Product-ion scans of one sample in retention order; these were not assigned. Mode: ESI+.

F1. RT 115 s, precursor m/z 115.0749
115.0753[100]
97.0621[16]

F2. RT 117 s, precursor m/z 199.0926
199.0951[100]
183.0940[33]
181.0815[53]
166.0524[17]
165.9749[17]
155.0120[15]
148.0417[13]
119.0707[18]
99.0409[20]
98.9862[19]

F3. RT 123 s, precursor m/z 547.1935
339.1115[4]
338.1081[18]
337.1033[100]
303.0826[7]
261.1098[4]
234.0854[4]
234.0660[4]
233.0805[10]
184.1244[4]
163.0822[4]

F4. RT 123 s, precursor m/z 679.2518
467.1842[4]
366.1396[33]
365.1317[100]
339.3446[3]
339.1120[5]
339.0821[5]
338.1105[16]
337.1030[71]
243.1026[3]
234.2459[3]

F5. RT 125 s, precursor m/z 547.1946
365.1341[4]
339.1014[3]
338.1073[20]
338.0567[4]
337.1035[100]
303.0830[16]
235.0915[7]
233.0762[11]
202.1397[7]
151.0389[3]

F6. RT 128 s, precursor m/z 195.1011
195.0980[100]
179.0756[6]
160.1899[3]
151.0414[6]
135.0081[6]
110.8712[3]
94.9997[5]

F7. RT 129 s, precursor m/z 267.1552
267.1560[100]
249.1139[18]
247.1062[19]
221.0372[16]
199.1243[16]
196.0574[19]
191.0394[19]
179.0580[19]
166.0499[17]
160.9818[17]

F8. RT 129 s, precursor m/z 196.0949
151.0719[24]
135.0920[20]
131.9732[28]
126.0152[28]
125.0620[36]
105.0344[100]
101.0250[41]
95.0428[27]
81.0271[31]

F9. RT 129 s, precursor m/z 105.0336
105.0730[16]
105.0326[100]

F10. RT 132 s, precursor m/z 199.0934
199.0927[80]
183.0980[26]
182.0869[16]
181.0856[100]
152.0430[12]
137.1002[15]
117.0642[11]
111.0789[23]
95.0471[17]
91.0520[11]

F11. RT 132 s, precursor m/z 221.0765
221.0734[100]
205.0391[7]
203.1134[6]
187.0929[7]
187.0662[9]
169.0888[6]
153.0945[9]
151.0794[4]
105.0285[6]
95.0790[7]

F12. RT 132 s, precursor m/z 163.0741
163.0726[100]
121.9109[7]
106.0368[12]
105.0343[47]
105.0116[9]
98.0617[8]
93.0608[13]

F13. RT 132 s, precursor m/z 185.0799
169.0930[32]
167.0966[100]
166.1114[34]
166.0574[39]
149.0870[34]
125.0597[58]
123.0733[58]
112.0499[46]
98.0668[34]
95.0851[40]

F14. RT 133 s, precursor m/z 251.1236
251.1227[100]
249.0770[3]
235.1992[4]
235.1039[4]
233.7623[1]
217.1167[2]
210.1156[2]
207.0755[3]
131.0511[1]

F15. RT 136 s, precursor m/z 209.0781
209.0777[100]
194.0531[5]
191.1104[3]
190.1200[3]
182.1255[2]
163.0800[2]
149.0588[16]
149.0109[2]
105.0335[5]
105.0141[2]

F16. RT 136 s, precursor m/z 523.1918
365.1346[22]
338.1096[21]
337.0998[100]
310.1073[7]
302.9659[8]
285.0663[8]
261.1052[10]
229.1005[7]
209.0659[15]
176.9965[8]

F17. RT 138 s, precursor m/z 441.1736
441.1674[100]
261.1101[6]
251.0995[6]
250.0666[6]
245.0879[9]
234.0739[11]
233.0812[63]
219.0516[6]
211.0925[5]
186.1259[6]

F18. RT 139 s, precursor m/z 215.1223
215.1186[100]
206.0694[37]
199.0951[47]
198.1522[34]
198.1230[27]
191.9713[24]
179.1053[28]
172.1264[24]
156.1342[25]
151.0528[27]

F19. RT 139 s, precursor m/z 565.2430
401.1575[11]
385.1513[12]
365.1392[13]
351.1198[9]
337.0946[39]
303.0915[17]
283.2604[10]
253.1376[14]
252.1254[20]
251.1248[100]

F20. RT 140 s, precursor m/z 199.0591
199.0552[89]
182.0836[65]
182.0542[56]
181.0779[30]
181.0574[44]
173.0766[50]
155.0651[100]
140.0486[61]
116.9742[33]
95.0496[70]

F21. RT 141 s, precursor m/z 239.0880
239.0844[100]
205.0734[9]
203.0707[8]
197.0262[9]
191.0055[12]
177.1081[7]
164.0720[12]
163.0724[81]
125.0589[8]
105.0362[10]

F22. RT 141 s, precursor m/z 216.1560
216.1555[100]
197.1024[16]
181.0987[12]
181.0851[13]
172.1293[13]
170.1553[65]
141.0928[11]
125.0643[12]
119.0160[12]
102.0510[25]

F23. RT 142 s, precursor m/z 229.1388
211.1330[65]
211.0930[50]
195.0985[33]
193.1106[25]
177.0868[25]
169.1210[30]
168.0912[26]
149.0622[100]
149.0311[30]
99.0467[36]

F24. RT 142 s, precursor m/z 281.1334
281.1307[100]
279.1630[11]
265.1449[14]
264.0867[10]
247.2391[18]
246.1178[11]
130.0524[11]
119.0552[10]
101.0613[11]
95.0799[10]

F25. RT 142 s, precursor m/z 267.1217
267.1183[100]
251.1222[6]
249.1452[7]
249.1139[12]
249.0920[8]
243.0533[5]
237.0881[4]
233.0833[5]
207.0849[5]
109.1008[6]

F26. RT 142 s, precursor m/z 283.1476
283.1471[100]
281.1424[7]
266.1888[9]
266.1422[9]
265.2450[16]
261.0617[6]
239.1143[9]
145.0623[8]
144.0820[7]
83.0853[8]

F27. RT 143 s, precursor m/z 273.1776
258.1851[41]
256.1516[100]
241.0360[39]
230.1242[37]
228.1698[37]
228.1470[76]
210.1350[43]
196.1289[43]
184.1642[43]
133.1076[38]

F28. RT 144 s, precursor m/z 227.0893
227.0879[100]
225.1555[6]
208.0565[7]
183.1458[6]
182.1538[83]
181.0846[9]
181.0415[8]
149.0618[8]
145.0986[8]
95.0514[6]

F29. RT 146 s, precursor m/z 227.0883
227.0882[100]
211.0956[10]
209.1494[9]
209.0816[8]
183.0593[12]
182.1524[46]
182.1141[10]
181.0574[8]
153.0514[26]
149.0585[9]

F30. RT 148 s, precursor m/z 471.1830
471.1898[100]
337.0991[21]
283.1416[46]
262.1135[44]
261.1092[92]
261.0832[38]
255.1207[24]
240.0802[20]
234.0867[43]
233.0801[39]

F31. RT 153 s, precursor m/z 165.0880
165.0919[100]
149.0268[14]
147.0882[17]
133.0665[9]
107.0501[11]
106.0692[10]
106.0276[14]
105.0498[10]
105.0381[11]
91.0491[9]

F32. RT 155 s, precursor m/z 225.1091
225.1107[100]
217.0648[8]
209.1278[8]
209.1105[10]
207.1297[22]
189.1355[7]
153.0480[10]
139.0795[9]
139.0364[10]
125.0975[7]

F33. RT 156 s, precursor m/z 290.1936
290.1905[100]
245.1819[18]
237.1006[23]
230.1623[22]
228.1740[20]
225.1804[18]
214.1445[19]
151.0720[18]
139.0406[19]
95.0754[22]

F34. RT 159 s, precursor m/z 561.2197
389.1400[7]
388.1354[10]
387.1291[100]
387.0543[8]
337.1093[14]
299.1010[6]
249.0614[27]
231.0588[16]
213.0430[9]
195.0309[6]

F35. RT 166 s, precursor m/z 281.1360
281.1339[100]
279.1206[4]
265.1404[5]
246.1318[3]
245.1335[4]
216.1095[2]
209.1115[3]
126.0588[2]
107.0500[3]
97.0695[3]

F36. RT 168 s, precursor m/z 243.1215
227.1315[88]
225.1076[100]
225.0671[48]
209.1149[75]
207.1394[72]
207.1203[97]
184.0996[48]
183.0920[86]
167.0446[52]
101.0596[52]

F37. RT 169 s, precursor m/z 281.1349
281.1362[100]
273.1417[14]
265.2476[17]
265.1455[23]
262.0891[13]
225.1092[18]
209.1166[13]
207.1022[14]
155.1039[12]
123.0373[19]

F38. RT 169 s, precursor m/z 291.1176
273.1294[72]
263.0756[60]
260.1480[66]
257.1375[100]
243.0277[59]
220.1380[54]
213.1336[55]
162.1119[61]
147.0856[57]
135.0776[84]

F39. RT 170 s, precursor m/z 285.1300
283.2057[100]
283.1529[55]
283.1218[53]
283.0963[28]
283.0455[16]
251.1273[21]
201.0757[16]
186.1619[18]
113.0877[17]
112.0858[22]

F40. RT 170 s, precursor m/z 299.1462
297.1969[52]
297.1531[57]
297.1150[84]
283.1451[47]
281.0830[64]
280.1487[52]
263.1671[44]
195.1054[100]
175.1276[45]
111.0922[43]

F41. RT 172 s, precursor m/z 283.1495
267.1538[66]
266.2611[90]
265.2446[82]
247.2420[100]
237.0204[69]
207.0709[96]
181.0425[72]
166.0094[76]
112.0914[96]
95.0861[67]

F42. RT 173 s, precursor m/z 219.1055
215.0042[21]
201.1104[48]
189.0927[34]
185.1155[35]
174.1123[36]
173.1245[100]
165.0819[23]
141.0734[22]
109.1042[55]
105.0184[32]

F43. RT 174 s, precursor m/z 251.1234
251.1233[100]
241.1059[13]
241.0689[11]
169.0889[23]
160.9915[9]
159.0800[25]
139.1132[14]
123.0508[10]
109.0647[19]
101.0227[10]

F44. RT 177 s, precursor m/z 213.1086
213.1079[100]
205.0303[14]
197.1139[24]
194.1109[14]
177.0952[27]
175.0907[16]
168.1386[15]
167.1107[18]
167.0690[21]
150.0657[28]

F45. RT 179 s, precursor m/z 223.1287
223.1318[100]
207.1349[3]
204.0986[5]
165.0997[4]
163.1336[3]
149.8594[3]
134.0969[3]
123.0356[3]
121.0655[3]
109.0972[3]

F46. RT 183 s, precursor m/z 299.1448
299.1419[100]
297.1731[11]
297.1258[13]
279.1551[9]
211.1394[11]
209.1173[8]
145.1042[8]
111.0414[9]
101.0612[15]
99.0446[11]

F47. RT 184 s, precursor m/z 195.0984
195.0968[100]
179.1470[11]
179.1068[42]
176.1062[14]
168.1018[15]
151.1097[11]
150.0938[25]
137.0928[11]
111.0404[11]
99.0329[12]

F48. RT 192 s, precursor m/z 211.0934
211.0924[100]
183.0893[3]
167.1028[3]
150.0661[5]
149.0594[62]
149.0226[3]
135.1091[3]
123.1059[3]
105.0358[14]
99.0393[3]

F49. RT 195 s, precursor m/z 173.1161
173.1144[100]
156.1134[7]
155.1068[13]
137.1018[11]
128.1081[8]
110.1028[12]
109.0988[58]
101.0495[6]
95.0876[6]
93.0667[9]

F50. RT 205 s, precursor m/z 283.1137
283.1129[100]
281.1736[7]
266.1376[8]
265.1767[7]
265.1432[15]
223.1329[7]
207.1277[12]
183.0981[12]
183.0809[7]
165.0867[7]

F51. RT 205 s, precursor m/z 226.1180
209.1209[78]
208.1427[53]
207.1192[65]
189.0657[55]
181.1106[56]
153.0861[49]
149.0517[100]
135.1155[47]
121.0293[74]
81.0297[57]

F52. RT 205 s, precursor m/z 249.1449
249.1445[100]
233.1535[13]
231.1671[12]
230.1438[20]
191.1028[15]
183.0596[15]
169.1073[14]
155.1077[12]
109.0603[13]
85.0616[13]

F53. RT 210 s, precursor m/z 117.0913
117.0894[100]
93.0519[7]
89.0574[13]
87.0442[8]
81.0704[12]

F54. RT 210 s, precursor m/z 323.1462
323.1504[100]
321.2209[15]
321.1664[25]
317.0888[19]
305.1678[15]
289.1738[12]
283.2681[12]
276.0732[14]
271.1549[16]
248.1203[12]

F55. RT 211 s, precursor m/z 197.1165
197.1199[100]
179.0973[16]
151.1138[13]
151.0642[13]
139.0719[12]
135.1187[14]
133.0983[26]
116.0412[10]
93.0723[12]
91.0531[9]

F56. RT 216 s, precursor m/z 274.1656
274.1628[100]
258.0542[7]
255.1599[12]
225.1667[9]
225.0419[9]
209.1135[7]
169.0847[8]
156.0457[8]
107.0458[7]
94.0675[7]

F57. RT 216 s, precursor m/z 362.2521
362.2537[96]
360.2704[64]
360.2348[49]
244.1513[64]
227.1270[32]
209.1177[100]
202.1430[30]
172.1350[29]
164.0803[23]
163.0784[73]

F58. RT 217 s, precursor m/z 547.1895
545.2390[3]
544.3027[3]
339.1046[6]
338.1096[18]
338.0697[7]
337.1003[100]
337.0197[4]
335.1483[5]
233.0774[16]
95.0875[4]

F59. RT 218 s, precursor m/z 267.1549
267.1555[100]
249.1837[15]
249.1456[6]
248.1325[10]
237.1511[7]
191.0948[10]
153.0650[6]
131.0876[6]
121.0658[7]
99.0794[6]

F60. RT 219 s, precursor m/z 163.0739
163.0734[100]
107.0360[8]
106.0425[15]
105.0335[32]

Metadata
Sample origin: Homo sapiens
Instrument: maXis
Study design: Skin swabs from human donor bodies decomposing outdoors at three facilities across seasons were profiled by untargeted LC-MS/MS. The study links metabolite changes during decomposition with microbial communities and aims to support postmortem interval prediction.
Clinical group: deceased
Extract: 80% methanol
Treatment: decomposition of donor body outdoors
Method: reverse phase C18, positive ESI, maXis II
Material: skin swab
Title: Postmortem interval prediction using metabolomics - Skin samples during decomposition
